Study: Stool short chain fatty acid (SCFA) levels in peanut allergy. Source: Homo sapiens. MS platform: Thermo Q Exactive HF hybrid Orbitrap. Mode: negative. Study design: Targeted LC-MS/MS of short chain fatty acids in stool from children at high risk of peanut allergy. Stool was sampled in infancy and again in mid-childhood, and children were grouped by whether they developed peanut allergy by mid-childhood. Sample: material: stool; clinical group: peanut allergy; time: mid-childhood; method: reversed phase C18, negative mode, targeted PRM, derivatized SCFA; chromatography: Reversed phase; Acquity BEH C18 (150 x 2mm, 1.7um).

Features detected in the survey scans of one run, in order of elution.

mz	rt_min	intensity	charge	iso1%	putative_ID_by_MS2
215.010	4.02	1.4e6	1	11	C10H3N2O4-
162.019	4.02	3.6e5	1	9
190.014	4.02	2.3e5	-	-
225.107	4.02	1.6e5	1	12
171.019	4.02	1.4e5	-	-
245.161	4.02	6.8e4	-	-
157.011	4.02	6.6e4	-	-
239.123	4.02	4.7e4	-	-
197.076	4.02	5.4e4	-	-
213.104	4.02	5.3e4	-	-
255.822	4.06	1.4e5	-	-
257.819	4.06	1.3e5	-	-
265.851	4.06	9.9e4	-	-
267.848	4.06	7.3e4	-	-
259.816	4.06	4.3e4	-	-
290.854	4.07	8.3e4	-	-
257.857	4.07	6.9e4	-	-
164.897	4.09	5.9e4	-	-
173.926	4.09	7.0e5	1	2
165.894	4.09	1.5e5	-	-
153.868	4.09	8.9e4	-	-
171.931	4.09	4.2e4	-	-
192.928	4.11	8.2e5	-	-
189.870	4.11	6.0e4	-	-
218.854	4.11	4.5e4	-	-
260.916	4.11	1.9e5	-	-
174.926	4.11	8.4e4	1	14
219.950	4.11	7.6e4	-	-
163.897	4.11	5.1e5	-	-
194.924	4.11	3.3e5	1	4
174.886	4.11	8.2e4	-	-
155.865	4.11	6.6e4	-	-
252.903	4.11	5.8e4	-	-
328.904	4.11	4.6e4	-	-
309.857	4.12	8.3e4	-	-
253.861	4.12	5.7e4	-	-
261.892	4.13	1.5e5	-	-
216.853	4.13	8.4e4	-	-
262.912	4.13	8.3e4	-	-
157.862	4.13	6.8e4	-	-
251.864	4.13	5.7e4	-	-
232.003	4.14	6.6e5	1	7
208.934	4.14	8.5e4	-	-
246.886	4.14	6.2e4	-	-
273.919	4.14	6.7e4	-	-
263.890	4.15	1.1e5	-	-
329.839	4.15	6.8e4	-	-
261.851	4.15	2.8e5	-	-
199.899	4.15	6.9e4	-	-
196.921	4.15	5.0e4	-	-
262.851	4.15	4.1e4	-	-
184.915	4.16	3.3e5	-	-
271.921	4.16	1.7e5	-	-
195.810	4.16	1.6e5	-	-
187.873	4.18	9.4e4	-	-
182.899	4.18	7.8e4	-	-
199.805	4.19	1.1e5	-	-
324.859	4.19	4.4e4	-	-
311.834	4.19	4.6e4	1	18
257.914	4.19	9.0e4	-	-
239.903	4.20	1.3e5	-	-
335.891	4.20	5.5e4	-	-
327.974	4.20	4.4e4	-	-
303.914	4.21	3.7e5	-	-
356.831	4.21	4.9e4	-	-
225.897	4.22	4.9e5	1	4
217.865	4.22	3.3e5	-	-
241.882	4.22	1.3e5	-	-
170.943	4.22	4.1e4	-	-
275.919	4.23	1.5e5	-	-
253.955	4.23	7.2e4	-	-
420.842	4.26	6.0e4	-	-
171.831	4.27	6.1e4	-	-
241.892	4.28	8.4e4	-	-
189.921	4.28	4.8e4	-	-
352.854	4.28	2.6e5	1	4
171.831	4.29	6.3e4	-	-
235.944	4.29	9.0e4	-	-
208.931	4.30	5.7e4	-	-
285.909	4.31	4.9e5	-	-
331.933	4.32	8.0e4	-	-
349.938	4.32	5.9e4	-	-
171.831	4.33	7.2e4	-	-
236.929	4.34	2.1e5	-	-
252.916	4.34	5.7e4	-	-
233.947	4.34	4.5e4	-	-
171.831	4.34	6.9e4	-	-
281.950	4.37	4.9e5	-	-
353.896	4.37	9.3e4	-	-
215.868	4.40	5.1e5	1	3
171.831	4.40	7.0e4	-	-
170.943	4.40	4.3e4	-	-
171.831	4.42	8.2e4	-	-
170.943	4.43	4.2e4	-	-
219.862	4.47	5.7e4	-	-
171.831	4.47	7.6e4	-	-
205.839	4.58	7.8e5	-	-
209.833	4.58	2.4e5	1	3
207.836	4.58	7.3e5	-	-
197.807	4.58	2.1e5	-	-
203.844	4.58	5.0e4	-	-
365.884	4.59	5.3e4	-	-
441.013	4.70	6.3e4	1	14
210.052	4.74	2.1e5	1	9
229.988	4.80	1.1e5	1	8
167.836	4.81	2.4e5	-	-
224.067	4.83	4.7e4	-	-
171.831	4.84	8.8e4	-	-
337.116	4.93	2.6e5	1	17
360.105	5.04	5.1e4	1	13
197.807	5.04	1.2e5	-	-
205.936	5.06	9.9e4	-	-
275.919	5.14	1.0e5	-	-
230.766	5.17	4.2e4	-	-
232.764	5.17	5.2e4	-	-
263.079	5.18	3.4e6	1	11
299.055	5.18	1.1e5	1	13
408.001	5.18	6.4e4	-	-
381.015	5.18	5.0e4	-	-
264.076	5.18	5.0e4	-	-
331.066	5.18	1.5e5	1	14
326.074	5.18	6.7e4	-	-
205.936	5.21	9.7e4	-	-
170.944	5.30	4.1e4	-	-
171.831	5.30	8.7e4	-	-
169.833	5.31	2.3e5	-	-
268.113	5.36	6.4e4	1	13
265.094	5.37	8.5e4	1	12
205.936	5.43	9.0e4	-	-
224.068	5.47	6.0e5	1	10
243.037	5.52	8.3e4	-	-
180.041	5.54	2.2e6	-	-
276.932	5.54	6.4e4	-	-
216.018	5.55	9.7e4	-	-
181.044	5.55	1.8e5	1	9
238.083	5.57	5.5e5	1	10
230.766	5.65	4.3e4	-	-
273.063	5.66	2.3e5	1	14
209.833	5.66	1.2e5	-	-
163.897	5.67	7.8e4	-	-
232.764	5.67	5.4e4	-	-
197.126	5.67	1.8e5	-	-
194.106	5.67	4.2e4	-	-
197.132	5.68	8.4e4	-	-
197.017	5.68	1.3e5	1	8
153.052	5.69	9.6e4	-	-
197.019	5.70	1.5e5	1	7
244.085	5.71	1.3e5	-	-
153.052	5.71	1.2e5	-	-
234.050	5.71	8.8e4	-	-
303.995	5.72	7.9e4	-	-
311.069	5.72	1.8e5	1	12
178.025	5.72	1.5e5	-	-
224.913	5.72	1.3e5	-	-
205.935	5.72	1.1e5	-	-
261.075	5.72	1.0e5	-	-
450.072	5.72	9.7e4	-	-
296.972	5.72	8.4e4	-	-
285.092	5.72	4.4e4	-	-
196.343	5.72	4.2e4	-	-
233.052	5.73	7.4e6	1	9
341.998	5.73	3.5e5	-	-
152.046	5.73	1.6e5	-	-
299.001	5.73	1.3e5	-	-
154.069	5.73	1.1e5	-	-
321.941	5.73	1.0e5	-	-
295.053	5.73	9.3e4	-	-
430.114	5.73	7.9e4	1	43
287.108	5.73	7.3e4	-	-
331.970	5.73	7.2e4	-	-
429.121	5.73	6.8e4	-	-
433.133	5.73	6.6e4	-	-
197.075	5.73	8.9e7	1	9
293.967	5.73	3.4e5	-	-
151.050	5.73	1.2e5	-	-
153.063	5.73	7.1e4	-	-
300.997	5.73	5.5e4	-	-
170.943	5.73	5.3e4	-	-
444.034	5.73	4.6e4	-	-
452.067	5.73	4.6e4	-	-
198.073	5.74	9.6e5	-	-
195.054	5.74	5.6e5	-	-
395.159	5.74	3.0e5	1	15
409.986	5.74	2.4e5	1	17
295.964	5.74	2.2e5	-	-
153.052	5.74	1.7e5	-	-
265.064	5.74	1.6e5	-	-
315.012	5.74	1.3e5	-	-
295.043	5.74	1.2e5	-	-
292.025	5.74	7.6e4	-	-
323.938	5.74	6.0e4	-	-
243.081	5.74	1.2e6	-	-
260.072	5.74	1.1e6	-	-
196.069	5.74	8.5e5	-	-
231.037	5.74	4.4e5	-	-
392.141	5.74	3.1e5	1	26
431.136	5.74	2.4e5	1	14
428.117	5.74	2.2e5	-	-
447.053	5.74	1.1e5	-	-
294.974	5.74	9.8e4	-	-
226.911	5.74	7.4e4	-	-
235.057	5.74	6.0e4	-	-
328.951	5.74	5.9e4	-	-
191.013	5.74	5.6e4	-	-
343.002	5.74	5.1e4	-	-
150.019	5.74	4.7e4	-	-
193.049	5.74	4.1e4	-	-
194.057	5.75	5.9e7	1	9
240.062	5.75	6.5e5	1	11	C9H10N3O5-
389.122	5.75	1.2e5	-	-
295.982	5.75	8.2e4	-	-
291.956	5.75	7.6e4	-	-
318.922	5.75	6.8e4	-	-
297.962	5.75	6.0e4	-	-
292.034	5.75	5.9e4	-	-
426.102	5.75	5.0e4	-	-
300.977	5.75	4.7e4	-	-
199.082	5.75	3.2e5	-	-
262.045	5.75	1.0e5	-	-
203.327	5.75	4.6e4	-	-
230.034	5.76	4.4e6	-	-
232.031	5.76	1.5e6	1	10
257.053	5.76	6.3e5	1	10
290.948	5.76	2.3e5	1	11
338.980	5.76	2.0e5	-	-
308.050	5.76	1.0e5	-	-
197.025	5.77	5.8e5	-	-
406.967	5.77	1.5e5	-	-
311.993	5.77	8.6e4	-	-
425.099	5.77	8.0e4	-	-
231.031	5.77	5.3e4	-	-
294.943	5.77	4.9e4	-	-
449.048	5.77	4.6e4	-	-
390.125	5.77	4.7e4	-	-
197.134	5.78	1.1e5	-	-
284.089	5.78	5.9e4	-	-
320.919	5.78	4.9e4	-	-
226.995	5.78	1.4e5	-	-
194.107	5.78	1.3e5	-	-
194.114	5.78	1.2e5	-	-
168.989	5.78	4.7e4	-	-
212.979	5.79	5.5e4	-	-
190.928	5.80	1.5e5	-	-
194.011	5.81	6.7e4	-	-
173.926	5.82	1.7e5	-	-
190.928	5.82	1.4e5	-	-
232.764	5.83	6.0e4	-	-
194.106	5.84	5.7e4	-	-
230.766	5.84	4.8e4	-	-
194.924	5.84	1.2e5	-	-
209.833	5.84	1.1e5	-	-
305.064	5.87	9.0e4	1	12
163.897	5.87	8.6e4	-	-
252.099	5.88	1.9e5	1	14
217.865	5.91	1.3e5	-	-
257.819	5.91	7.8e4	-	-
265.851	5.92	5.6e4	-	-
205.839	5.92	3.3e5	-	-
207.836	5.92	3.2e5	1	1
169.833	5.92	2.2e5	-	-
215.868	5.92	2.1e5	-	-
255.822	5.92	6.8e4	-	-
263.890	5.92	4.2e4	-	-
197.807	5.93	6.7e4	-	-
261.893	5.93	6.3e4	-	-
167.836	5.94	2.2e5	-	-
171.831	5.95	8.6e4	-	-
195.810	5.95	5.5e4	-	-
200.997	5.97	4.1e4	-	-
293.126	5.98	4.1e4	-	-
266.078	6.09	5.4e5	1	12
233.954	6.10	3.9e5	1	6
353.147	6.12	6.7e4	1	17
154.014	6.14	1.8e5	1	6
321.114	6.16	8.1e4	1	15
257.068	6.20	4.1e5	1	14	C12H9N4O3-
353.959	6.20	4.6e4	1	12
284.141	6.30	7.8e4	1	17
287.079	6.31	9.4e4	1	17
279.110	6.33	4.3e4	1	13
266.078	6.38	4.2e4	-	-
292.058	6.44	7.9e4	1	14
264.063	6.47	5.2e4	1	12
238.083	6.59	4.5e4	-	-
309.964	6.64	5.3e4	1	11
252.099	6.64	6.8e4	1	12
266.115	6.66	2.5e5	1	13
187.097	6.75	9.1e4	-	-
292.131	6.75	9.1e4	1	19
319.105	6.76	5.5e4	1	17
206.057	6.83	1.5e5	1	10
213.047	6.84	1.1e5	-	-
230.766	6.84	4.1e4	-	-
232.764	6.84	5.1e4	-	-
325.118	6.88	1.0e5	-	-
303.136	6.88	9.3e4	-	-
212.280	6.88	4.8e4	-	-
463.193	6.89	3.9e5	1	22
358.027	6.89	3.2e5	1	15
315.030	6.89	1.4e5	-	-
170.098	6.89	1.1e5	-	-
311.081	6.89	1.0e5	-	-
337.969	6.89	7.8e4	-	-
347.998	6.89	6.9e4	-	-
461.177	6.89	6.9e4	-	-
249.081	6.90	1.1e7	1	9
309.995	6.90	4.8e5	1	8
426.015	6.90	2.5e5	-	-
327.097	6.90	1.9e5	1	17
331.040	6.90	1.5e5	-	-
244.985	6.90	1.4e5	-	-
320.024	6.90	8.7e4	-	-
313.990	6.90	8.0e4	-	-
252.075	6.90	5.0e4	-	-
213.104	6.90	1.3e8	1	10
259.110	6.90	1.7e6	1	11
276.100	6.90	1.6e6	1	12
214.101	6.90	1.3e6	1	9
427.216	6.90	6.4e5	1	20
281.092	6.90	2.3e5	-	-
311.003	6.90	1.5e5	-	-
250.078	6.90	1.2e5	-	-
311.072	6.90	1.1e5	-	-
313.001	6.90	8.1e4	-	-
484.123	6.90	6.1e4	-	-
426.210	6.90	6.1e4	-	-
197.109	6.90	6.0e4	-	-
317.025	6.90	5.8e4	-	-
305.001	6.90	4.3e4	-	-
322.022	6.90	4.2e4	-	-
482.128	6.91	1.1e5	-	-
180.989	6.91	6.0e4	-	-
159.007	6.91	5.1e4	-	-
258.103	6.91	4.5e4	-	-
212.098	6.91	3.5e6	-	-
248.075	6.91	3.0e5	-	-
342.131	6.91	6.9e4	-	-
191.013	6.91	6.0e4	-	-
275.094	6.91	4.4e4	-	-
153.052	6.91	4.2e4	-	-
422.185	6.92	1.7e5	1	21
250.072	6.92	1.0e5	-	-
339.966	6.92	6.2e4	-	-
211.092	6.92	5.7e4	-	-
458.161	6.93	1.6e5	1	20
273.017	6.93	1.3e5	-	-
272.072	6.93	5.1e4	-	-
477.096	6.94	4.8e4	-	-
208.072	6.94	3.4e7	1	10
244.049	6.94	2.7e6	1	11
209.070	6.94	3.5e5	1	10
259.001	6.94	2.0e5	-	-
352.995	6.94	8.2e4	-	-
322.066	6.94	7.5e4	-	-
417.153	6.94	6.1e4	-	-
254.078	6.95	3.4e5	1	16
213.160	6.95	1.9e5	-	-
276.060	6.95	6.5e4	-	-
271.069	6.95	5.0e5	-	-
453.130	6.95	5.0e4	-	-
420.983	6.96	7.7e4	-	-
304.964	6.96	2.1e5	1	14
241.882	6.97	4.7e4	-	-
305.972	6.97	4.3e4	-	-
316.094	7.00	5.8e4	1	22
197.902	7.00	5.5e4	-	-
271.921	7.00	4.9e4	-	-
442.149	7.04	7.5e4	1	20
287.045	7.09	4.7e4	-	-
205.839	7.11	1.7e5	1	4
319.080	7.11	1.1e5	1	11
215.868	7.11	1.1e5	-	-
209.833	7.17	5.8e4	-	-
341.089	7.19	5.1e4	1	19
306.050	7.33	2.0e5	1	10
260.044	7.33	2.7e5	1	9
296.145	7.39	2.1e5	1	16
293.126	7.43	6.6e4	1	15
272.035	7.44	2.8e5	1	10
167.836	7.45	1.8e5	-	-
169.833	7.45	1.7e5	-	-
171.831	7.45	6.1e4	-	-
210.052	7.46	1.0e5	-	-
220.073	7.65	8.7e4	1	12
287.045	7.73	4.9e4	-	-
220.073	7.75	2.2e5	1	12
182.988	7.78	1.2e5	-	-
228.994	7.81	1.1e5	-	-
265.926	7.81	2.2e5	1	7
252.099	7.83	8.4e4	1	14
171.831	7.86	5.1e4	-	-
280.094	7.87	4.5e5	1	14
250.103	7.87	4.8e4	1	13
296.108	7.87	4.9e4	1	12
293.089	7.90	5.4e4	1	14
247.084	7.90	6.0e4	-	-
277.047	7.93	4.3e5	1	14
332.089	7.93	1.1e5	1	17
184.025	7.94	7.4e4	1	9
286.084	7.94	2.7e5	1	15
